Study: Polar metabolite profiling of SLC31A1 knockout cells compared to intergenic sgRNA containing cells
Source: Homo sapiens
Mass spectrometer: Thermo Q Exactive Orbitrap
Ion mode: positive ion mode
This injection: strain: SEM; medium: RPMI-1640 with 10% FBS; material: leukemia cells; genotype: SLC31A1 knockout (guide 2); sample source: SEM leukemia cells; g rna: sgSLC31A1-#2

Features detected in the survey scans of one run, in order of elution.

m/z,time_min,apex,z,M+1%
136.062,7.51,2.1e5,-,-
186.124,7.51,9.5e4,-,-
189.123,7.53,5.3e5,1,14
786.161,7.53,1.9e5,1,37
172.152,7.53,1.7e5,-,-
243.965,7.53,1.6e5,-,-
168.077,7.53,1.0e5,-,-
155.045,7.55,5.6e5,-,-
237.109,7.55,1.3e5,-,-
119.049,7.57,9.4e5,-,-
113.035,7.57,7.4e5,-,-
95.024,7.57,3.5e5,-,-
196.072,7.57,1.8e5,-,-
230.186,7.59,8.3e5,-,-
192.087,7.59,5.3e5,-,-
202.082,7.59,1.5e5,-,-
256.092,7.59,1.5e5,-,-
230.077,7.59,1.4e5,-,-
228.098,7.59,1.2e5,-,-
136.039,7.59,9.6e4,-,-
151.050,7.61,1.7e5,-,-
137.060,7.61,1.0e5,-,-
245.064,7.61,9.8e4,-,-
142.096,7.63,9.9e5,-,-
233.065,7.63,2.6e5,-,-
229.154,7.63,2.5e5,-,-
121.065,7.63,1.8e5,-,-
215.111,7.63,1.2e5,-,-
209.003,7.63,1.2e5,-,-
215.175,7.63,1.2e5,-,-
420.212,7.63,1.0e5,-,-
173.081,7.65,8.1e5,-,-
144.096,7.65,7.8e5,-,-
166.058,7.65,5.5e5,-,-
129.092,7.65,4.2e5,-,-
118.065,7.65,4.0e5,-,-
155.071,7.65,2.0e5,-,-
126.073,7.65,2.0e5,-,-
171.095,7.65,1.9e5,-,-
430.239,7.65,1.6e5,-,-
